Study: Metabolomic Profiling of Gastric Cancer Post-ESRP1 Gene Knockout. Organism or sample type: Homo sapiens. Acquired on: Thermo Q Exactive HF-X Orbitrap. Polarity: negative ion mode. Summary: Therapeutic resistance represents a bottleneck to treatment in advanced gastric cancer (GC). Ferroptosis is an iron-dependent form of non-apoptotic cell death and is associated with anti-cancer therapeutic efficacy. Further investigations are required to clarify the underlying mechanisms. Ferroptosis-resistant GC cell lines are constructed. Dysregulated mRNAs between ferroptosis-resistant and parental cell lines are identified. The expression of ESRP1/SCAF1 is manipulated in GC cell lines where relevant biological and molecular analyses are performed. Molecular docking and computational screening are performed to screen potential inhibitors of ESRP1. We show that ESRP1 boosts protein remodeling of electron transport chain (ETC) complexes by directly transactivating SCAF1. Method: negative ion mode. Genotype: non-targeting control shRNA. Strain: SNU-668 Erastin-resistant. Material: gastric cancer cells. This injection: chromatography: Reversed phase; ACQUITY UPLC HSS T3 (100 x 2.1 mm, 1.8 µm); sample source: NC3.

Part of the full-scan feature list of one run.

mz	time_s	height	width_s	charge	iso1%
300.8316	1	3.4e6	1	-	-
334.8632	1	3.3e6	1	-	-
288.8061	1	2.8e6	2	-	-
306.8683	1	2.8e6	1	-	-
472.7593	1	2.7e6	1	-	-
196.8938	1	2.2e6	1	-	-
324.8344	1	1.9e6	1	-	-
310.8645	1	1.8e6	1	-	-
342.8244	1	1.5e6	1	-	-
104.9270	1	9.8e5	1	-	-
320.7947	1	7.7e5	1	-	-
192.9322	1	7.4e5	1	-	-
152.9037	1	7.3e5	1	-	-
153.8991	1	6.4e5	1	-	-
231.9313	1	2.4e6	2	-	-
352.8532	1	1.8e6	1	-	-
335.8614	1	1.6e6	1	-	-
136.8622	1	1.5e6	1	-	-
252.8293	1	1.4e6	1	-	-
450.8384	1	1.2e6	1	-	-
87.9242	1	1.0e6	1	-	-
119.9141	1	7.1e5	1	-	-
330.8255	1	6.4e5	1	-	-
307.8668	1	4.7e5	1	-	-
163.9280	1	4.2e5	1	-	-
376.8384	1	3.6e5	1	-	-
240.9105	1	7.8e5	1	-	-
284.8511	2	6.2e5	2	-	-
296.7433	2	6.1e5	1	-	-
162.8766	2	3.3e5	2	-	-
158.8459	2	1.7e6	2	-	-
162.7991	2	2.8e5	2	-	-
265.8507	3	3.3e5	8	-	-
118.9255	3	3.0e5	2	-	-
163.8460	3	4.6e5	14	-	-
219.8621	3	3.8e5	4	-	-
112.9846	4	2.9e6	2	-	-
215.8680	4	2.8e6	23	-	-
157.8621	4	1.8e6	22	-	-
187.8728	4	1.3e6	23	-	-
159.8592	4	1.3e6	13	-	-
177.8440	4	9.8e5	22	-	-
189.8699	4	8.7e5	23	-	-
203.8438	4	8.5e5	13	-	-
223.8483	4	6.9e5	22	-	-
211.8303	4	4.7e5	14	-	-
161.8489	4	4.4e5	15	-	-
127.8693	4	3.6e5	4	-	-
185.8741	4	3.1e5	21	-	-
196.8107	4	7.4e5	19	-	-
125.8721	4	5.3e5	15	-	-
118.9316	4	4.4e5	1	-	-
99.9247	4	1.3e6	2	-	-
198.8077	4	9.4e5	22	-	-
193.8149	4	1.9e6	22	-	-
118.9258	4	1.4e6	2	-	-
203.7985	4	3.4e5	14	-	-
112.9848	5	2.9e6	2	1	3
290.8535	5	4.1e5	5	-	-
221.8512	5	7.4e5	22	-	-
201.8014	5	3.8e6	22	1	4
114.9330	5	3.1e6	7	-	-
153.8676	5	2.1e6	7	-	-
118.9258	5	1.8e6	1	-	-
194.9052	5	4.2e5	4	-	-
297.7329	5	3.6e5	4	-	-
219.8450	5	3.5e5	22	-	-
174.8738	5	3.3e5	7	-	-
154.8678	5	3.2e5	5	-	-
208.8245	6	3.0e5	5	-	-
173.9254	6	2.1e6	8	-	-
144.9225	6	1.5e6	7	-	-
174.8863	6	7.3e5	7	-	-
222.8767	6	4.4e5	7	1	23
184.9152	6	3.9e5	7	-	-
295.7359	6	3.2e5	3	-	-
212.8479	6	3.0e5	7	-	-
163.8965	6	3.5e6	7	-	-
216.8532	6	1.8e6	5	-	-
165.8936	6	1.2e6	7	-	-
230.9085	6	1.1e6	7	1	26
220.8795	6	1.0e6	7	-	-
119.9065	6	5.0e5	5	-	-
217.8535	6	4.8e5	5	-	-
200.8048	6	4.6e5	19	-	-
439.6833	6	4.3e5	14	-	-
241.7930	6	3.6e5	5	-	-
135.8938	6	3.1e5	7	-	-
118.9258	6	2.0e6	4	-	-
99.9247	6	1.9e6	2	-	-
100.9325	6	1.1e6	6	-	-
210.8507	6	4.0e5	7	-	-
134.8936	7	2.6e6	7	-	-
132.9224	7	8.3e5	7	-	-
136.8907	7	7.8e5	8	-	-
261.8507	7	3.6e5	5	-	-
164.8387	7	3.1e5	6	-	-
176.8834	7	2.8e5	7	-	-
155.8646	7	1.4e6	7	-	-
235.9257	7	1.1e6	20	-	-
225.8968	7	7.4e5	22	-	-
120.9538	7	6.5e5	8	-	-
441.6803	7	4.6e5	16	-	-
197.7554	7	4.2e5	7	-	-
113.9251	7	3.3e5	4	-	-
164.8968	7	4.3e5	7	-	-
195.7592	7	3.2e5	4	-	-
99.9247	7	1.6e6	2	-	-
122.9510	7	3.3e5	6	-	-
207.9306	8	1.9e6	21	-	-
443.6773	8	3.4e5	11	-	-
199.8987	8	3.1e5	23	-	-
99.9247	9	1.5e6	5	-	-
90.9855	9	4.3e5	2	-	-
91.0191	9	6.6e5	2	-	-
116.9514	9	6.4e5	4	-	-
197.8602	9	3.4e5	4	-	-
96.9685	9	1.1e6	3	-	-
120.9538	10	6.2e5	9	-	-
130.9826	11	1.0e6	3	-	-
197.7548	11	3.3e5	3	-	-
227.8939	11	2.9e5	21	-	-
82.9708	12	6.1e5	4	-	-
102.9557	13	1.4e6	13	-	-
98.9548	13	4.0e5	22	-	-
92.9268	14	1.3e6	15	-	-
132.8854	14	2.9e5	21	-	-
80.9738	15	1.4e6	8	-	-
102.9557	15	1.5e6	2	-	-
89.0385	16	2.9e5	10	-	-
178.9770	16	6.3e5	21	-	-
156.8945	17	3.1e5	21	-	-
102.9557	18	1.5e6	1	-	-
92.9269	18	1.3e6	3	-	-
130.0863	18	1.2e6	4	-	-
164.9264	18	1.1e6	21	-	-
96.9685	18	1.1e6	3	-	-
94.9242	18	9.1e5	1	-	-
118.9258	18	4.5e5	2	-	-
155.9102	18	3.2e5	18	-	-
118.9258	19	5.1e5	5	-	-
166.9235	19	3.6e5	21	-	-
80.9737	20	1.4e6	6	-	-
174.9553	20	1.9e6	22	-	-
94.9240	20	1.0e6	20	-	-
82.9708	21	6.4e5	10	-	-
154.8976	21	4.0e5	20	-	-
96.9684	21	1.8e6	6	-	-
117.9278	21	1.6e6	2	-	-
119.9459	21	3.2e5	20	-	-
92.9269	21	1.3e6	3	-	-
130.0863	22	1.2e6	5	-	-
130.8882	23	7.6e5	17	-	-
128.8911	23	6.6e5	21	1	17
120.9537	23	1.5e6	1	-	-
304.9085	23	3.8e5	2	-	-
288.9363	23	3.0e5	13	1	23
252.9010	23	3.4e6	2	1	22
255.8219	23	1.6e6	4	-	-
257.8189	23	1.3e6	10	-	-
110.9249	23	8.9e5	2	1	14
142.9143	23	8.2e5	3	-	-
152.9434	23	6.7e5	3	-	-
165.9390	23	6.6e5	2	-	-
230.9084	23	6.5e5	2	1	22
275.9058	23	6.0e5	2	-	-
244.8693	23	5.3e5	2	1	27
259.8160	23	5.1e5	4	-	-
121.0285	23	4.4e5	3	-	-
366.8812	23	4.2e5	1	1	40
242.8722	23	4.1e5	2	-	-
265.8771	23	3.9e5	3	-	-
197.7566	23	3.5e5	4	-	-
149.9495	24	2.1e6	2	1	8
217.8650	24	2.0e6	23	-	-
386.9387	24	2.0e6	2	1	41
120.9538	24	1.8e6	1	1	15
376.9098	24	1.3e6	1	1	35
155.8646	24	1.0e6	2	-	-
256.8955	24	1.0e6	2	1	15
175.9679	24	1.0e6	3	1	17
289.9489	24	9.2e5	2	-	-
122.8931	24	9.1e5	14	-	-
234.9348	24	8.2e5	2	-	-
279.9201	24	7.7e5	1	1	25
266.9245	24	7.0e5	2	-	-
236.9316	24	5.5e5	2	1	22
164.9341	24	5.5e5	2	-	-
500.9181	24	4.7e5	2	1	38
104.9588	24	3.9e5	3	-	-
426.9313	24	3.2e5	1	-	-
167.9362	24	3.0e5	2	-	-
187.8602	24	2.9e5	1	-	-
170.8324	24	3.3e6	1	-	-
168.8354	24	2.0e6	1	-	-
340.9458	24	1.8e6	1	1	23
172.8293	24	1.6e6	1	-	-
244.9637	24	1.0e6	2	1	26
330.9172	24	8.2e5	2	1	37
373.0585	24	5.2e5	1	-	-
206.9078	24	3.8e5	3	-	-
92.9588	24	3.6e5	2	-	-
216.9367	25	2.8e6	2	1	11
259.0784	25	2.4e6	2	1	15
352.9118	25	2.2e6	1	-	-
284.9244	25	2.2e6	1	-	-
132.9225	25	1.9e6	1	-	-
408.9332	25	1.7e6	1	-	-
144.9225	25	1.7e6	1	-	-
102.9876	25	1.2e6	2	-	-
354.9086	25	1.1e6	1	-	-
476.9203	25	1.0e6	1	-	-
286.9215	25	1.0e6	1	-	-
114.9882	25	9.6e5	4	-	-
368.9989	25	8.2e5	2	-	-
131.9835	25	7.1e5	3	-	-
274.8958	25	4.0e5	1	-	-
116.9198	25	3.9e5	1	-	-
134.8640	25	3.7e5	1	-	-
342.8828	25	3.7e5	1	-	-
119.9460	25	3.2e5	1	-	-
378.9144	25	2.7e6	1	-	-
430.9275	25	2.6e6	1	-	-
338.9884	25	1.4e6	2	-	-
498.9150	25	1.3e6	1	-	-
129.9748	25	1.3e6	2	-	-
310.9272	25	1.2e6	2	-	-
327.0657	25	1.1e6	2	-	-
374.9060	25	1.1e6	2	-	-
446.9016	25	1.0e6	1	-	-
514.8885	25	7.9e5	2	-	-
242.9395	25	7.3e5	2	-	-
395.0529	25	7.0e5	1	-	-
582.8758	25	6.0e5	1	-	-
360.9705	25	5.3e5	2	-	-
526.8543	25	5.2e5	1	-	-
400.9089	25	3.7e6	1	-	-
452.9222	25	3.7e6	1	-	-
468.8959	25	2.9e6	1	-	-
536.8831	25	2.4e6	1	-	-
520.9091	25	2.0e6	1	-	-
604.8703	25	1.6e6	1	-	-
588.8966	25	1.3e6	1	-	-
484.8697	25	1.3e6	1	-	-
552.8568	25	1.2e6	1	-	-
349.0605	25	1.2e6	1	-	-
620.8442	25	9.4e5	1	-	-
281.0730	25	9.4e5	1	-	-
672.8581	25	7.4e5	1	-	-
417.0475	25	7.2e5	1	-	-
688.8323	25	6.2e5	1	-	-
442.8930	25	5.6e5	1	-	-
157.0110	25	4.8e5	2	-	-
334.9192	25	4.6e5	1	-	-
594.8415	25	3.6e5	1	-	-
662.8308	25	3.0e5	1	-	-
390.9010	25	3.5e6	1	-	-
474.8619	25	2.2e6	1	-	-
458.8882	25	1.9e6	1	-	-
300.9193	25	1.5e6	1	-	-
232.9318	25	1.4e6	1	-	-
259.0225	25	1.2e6	2	-	-
196.9464	25	1.2e6	2	-	-
348.8955	25	1.2e6	1	-	-
368.9064	25	1.2e6	1	-	-
416.8829	25	1.1e6	1	-	-
542.8501	25	1.1e6	1	-	-
490.8360	25	8.5e5	1	-	-
280.9083	25	7.2e5	1	-	-
228.9493	25	6.9e5	1	-	-
199.0696	25	4.8e5	2	-	-
160.9614	25	3.7e5	1	-	-
510.8801	25	3.2e5	1	-	-
340.8853	25	3.2e5	1	-	-
338.8875	26	3.9e6	1	-	-
406.8748	26	2.5e6	1	-	-
300.9318	26	2.5e6	1	-	-
186.9384	26	2.1e6	1	-	-
328.8795	26	1.8e6	1	-	-
333.0591	26	1.3e6	2	-	-
306.8978	26	1.3e6	1	-	-
354.8615	26	1.1e6	1	-	-
374.8848	26	1.1e6	1	-	-
396.8668	26	1.0e6	1	-	-
357.0202	26	1.0e6	2	-	-
412.8409	26	9.0e5	1	-	-
422.8490	26	8.6e5	1	-	-
210.9495	26	8.0e5	2	-	-
480.8282	26	7.5e5	1	-	-
548.8155	26	7.2e5	1	-	-
464.8540	26	7.0e5	1	-	-
442.8729	26	6.7e5	1	-	-
304.8613	26	5.8e5	1	-	-
458.8463	26	5.4e5	1	-	-
275.0176	26	5.0e5	1	-	-
272.8985	26	2.9e5	1	-	-
496.8016	26	2.9e5	1	-	-
632.7768	26	2.8e5	1	-	-
284.9159	26	3.5e6	1	-	-
180.9304	26	3.5e6	2	-	-
312.8850	26	3.4e6	2	-	-
238.9315	26	3.3e6	2	-	-
306.9190	26	2.4e6	2	-	-
336.8872	26	1.7e6	2	-	-
396.8457	26	1.5e6	2	-	-
380.8722	26	1.5e6	1	-	-
352.9025	26	1.3e6	1	-	-
260.8922	26	1.1e6	1	-	-
314.8820	26	1.1e6	2	-	-
390.8591	26	1.0e6	1	-	-
300.8901	26	1.0e6	2	-	-
464.8331	26	9.3e5	1	-	-
368.8764	26	8.8e5	1	-	-
308.9160	26	8.1e5	2	-	-
344.8533	26	8.0e5	1	-	-
408.9914	26	7.9e5	1	-	-
390.8797	26	7.8e5	2	-	-
286.8742	26	7.6e5	1	-	-
412.8199	26	7.5e5	1	-	-
364.8560	26	7.2e5	1	-	-
398.8432	26	6.6e5	1	-	-
266.9053	26	6.1e5	1	-	-
448.8386	26	5.8e5	1	-	-
238.9102	26	5.6e5	1	-	-
392.8775	26	3.7e5	1	-	-
207.9989	26	3.6e5	1	-	-
146.9456	26	3.4e5	1	-	-
464.8125	26	3.1e5	1	-	-
376.9033	26	3.1e5	1	-	-
474.8419	26	3.0e5	1	-	-
260.8715	26	2.7e6	2	-	-
328.8588	26	2.4e6	2	-	-
246.8946	26	2.1e6	2	-	-
322.8929	26	1.8e6	2	-	-
290.9031	26	1.6e6	1	-	-
203.0563	26	1.2e6	2	-	-
306.8769	26	1.2e6	2	-	-
262.8688	26	1.2e6	1	-	-
386.8174	26	1.2e6	1	-	-
240.9286	26	1.1e6	2	-	-
304.8530	26	1.0e6	2	-	-
342.8739	26	9.8e5	2	-	-
330.8560	26	9.5e5	1	-	-
454.8042	26	8.7e5	1	-	-
172.9406	26	8.7e5	2	-	-
278.8583	26	8.2e5	2	-	-
296.8689	26	8.0e5	2	-	-
370.8437	26	7.7e5	1	-	-
358.8481	26	7.5e5	2	-	-
318.8508	26	6.9e5	2	-	-
380.8512	26	6.5e5	1	-	-
344.8327	26	6.4e5	1	-	-
324.8900	26	6.0e5	1	-	-
388.8141	26	6.0e5	1	-	-
448.8179	26	5.6e5	1	-	-
456.8018	26	5.5e5	1	-	-
176.9095	26	4.9e5	2	-	-
308.8742	26	4.7e5	1	-	-
438.8095	26	4.3e5	2	-	-
276.8454	26	3.5e5	1	-	-
396.8254	26	3.2e5	1	-	-
236.8656	26	2.9e6	3	-	-
170.9435	26	2.2e6	2	-	-
228.9026	26	2.2e6	2	-	-
230.8996	26	1.7e6	2	-	-
224.9124	26	1.7e6	2	-	-
244.8768	26	1.6e6	2	-	-
296.8901	26	1.6e6	2	-	-
318.8300	26	1.6e6	2	-	-
302.8561	26	1.5e6	2	-	-
312.8643	26	1.4e6	2	-	-
296.8481	26	1.4e6	2	-	-
238.8894	26	1.4e6	2	-	-
320.8270	26	1.2e6	2	-	-
280.8741	26	1.2e6	2	-	-
246.8738	26	1.1e6	2	-	-
314.8612	26	8.8e5	2	-	-
298.8872	26	8.8e5	1	-	-
354.8276	26	7.7e5	2	-	-
334.8041	26	7.6e5	2	-	-
370.8014	26	6.6e5	5	-	-
356.8238	26	6.2e5	3	-	-
296.8214	26	5.8e5	4	-	-
370.8223	26	5.6e5	2	-	-
372.7985	26	5.3e5	2	-	-
446.7314	26	4.6e5	5	-	-
454.7835	26	4.3e5	1	-	-
225.0613	27	3.8e6	2	-	-
199.0331	27	3.6e6	1	-	-
294.8035	27	2.6e6	2	-	-
120.9267	27	2.3e6	2	-	-
250.8426	27	2.2e6	3	-	-
278.8297	27	2.0e6	2	-	-
160.9147	27	2.0e6	2	-	-
236.8449	27	1.9e6	2	-	-
252.8398	27	1.8e6	2	-	-
220.8708	27	1.8e6	2	-	-
304.8324	27	1.8e6	1	-	-
302.8354	27	1.8e6	1	-	-
292.8066	27	1.7e6	1	-	-
